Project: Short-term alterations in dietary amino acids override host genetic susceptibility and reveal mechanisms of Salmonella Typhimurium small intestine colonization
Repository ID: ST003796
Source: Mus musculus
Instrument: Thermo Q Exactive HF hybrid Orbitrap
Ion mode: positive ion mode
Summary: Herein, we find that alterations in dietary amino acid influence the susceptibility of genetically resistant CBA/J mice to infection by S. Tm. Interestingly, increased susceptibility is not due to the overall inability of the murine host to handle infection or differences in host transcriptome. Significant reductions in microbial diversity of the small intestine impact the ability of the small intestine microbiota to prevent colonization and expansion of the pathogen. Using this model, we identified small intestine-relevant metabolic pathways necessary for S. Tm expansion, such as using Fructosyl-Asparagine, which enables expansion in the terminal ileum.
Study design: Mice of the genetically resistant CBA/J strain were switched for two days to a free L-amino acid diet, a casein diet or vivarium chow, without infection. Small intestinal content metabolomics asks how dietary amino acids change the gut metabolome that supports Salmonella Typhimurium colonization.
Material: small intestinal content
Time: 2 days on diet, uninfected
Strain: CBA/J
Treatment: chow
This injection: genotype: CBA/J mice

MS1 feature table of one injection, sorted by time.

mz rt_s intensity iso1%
261.144 405 1.0e6 -
972.479 405 3.8e5 55
478.800 405 4.4e5 49
134.081 407 1.5e6 -
312.153 407 4.5e5 13
290.171 407 1.1e6 13
148.043 407 6.7e5 7
362.192 407 4.0e5 18
338.087 407 3.9e5 17
343.197 408 5.8e5 -
258.131 408 3.9e5 -
327.130 408 3.8e5 -
215.150 408 2.6e6 10
134.081 408 1.9e6 5
292.202 408 1.8e6 16
294.145 409 4.3e5 15
266.160 409 3.3e6 11
276.155 409 1.2e6 11
285.144 409 4.7e5 -
458.261 410 5.6e5 22
237.135 410 6.6e5 12
178.107 410 5.1e5 -
219.010 411 5.3e5 -
319.140 411 4.3e5 -
320.124 411 1.5e6 17
305.134 411 1.4e6 15
315.166 411 1.0e6 13
616.819 412 1.5e6 70
385.219 412 7.2e5 17
344.181 412 5.2e5 19
185.140 412 4.9e5 10
617.822 412 4.1e5 -
212.103 412 1.8e6 11
327.116 413 5.2e5 15
374.108 413 4.1e5 -
219.098 413 3.9e5 -
200.103 413 3.9e5 -
303.166 413 6.6e5 -
393.169 413 4.6e5 18
259.104 413 1.1e6 -
433.193 413 4.1e5 16
186.124 414 8.3e5 10
615.325 414 6.5e5 31
203.114 414 5.1e5 -
260.160 414 1.2e6 12
290.135 415 5.8e5 -
342.130 415 1.6e6 -
318.166 415 1.6e6 14
322.212 415 3.8e5 -
277.118 415 1.7e6 14
240.036 415 7.5e5 -
407.229 415 4.2e5 -
280.090 416 1.2e6 12
295.129 416 2.8e6 15
357.213 416 7.7e5 22
876.951 416 6.3e5 101
259.112 416 5.7e5 14
534.191 416 7.1e5 18
687.382 416 6.4e5 36
850.448 416 4.5e5 81
984.487 417 7.0e5 116
531.190 417 6.3e5 23
229.118 417 1.5e6 12
272.134 417 1.5e6 10
255.107 417 1.1e6 11
124.039 417 6.1e5 -
293.063 417 4.0e5 -
300.165 417 5.9e5 13
256.081 418 2.0e6 12
217.130 418 2.0e6 -
268.127 418 4.3e5 -
230.114 418 1.6e6 9
388.135 418 8.0e5 19
228.134 418 6.9e5 -
216.098 418 8.4e5 11
348.176 418 4.3e5 -
485.251 419 3.1e6 24
902.733 419 1.4e6 -
902.482 419 1.3e6 86
277.085 419 8.8e5 12
903.234 419 6.3e5 -
609.372 419 4.7e5 -
269.111 419 4.3e5 -
219.134 420 2.2e6 -
301.151 420 2.0e6 -
164.092 420 9.4e5 -
902.232 420 6.7e5 -
317.161 420 5.1e5 -
344.145 420 4.0e5 16
285.160 420 4.9e5 -
903.485 421 3.7e5 -
263.146 421 1.8e6 9
126.103 421 1.1e6 8
133.074 421 7.7e5 -
114.066 421 4.6e5 -
292.202 422 8.6e5 -
205.118 423 1.2e6 -
102.128 423 4.1e5 -
771.388 423 5.9e5 39
228.098 423 1.3e6 12
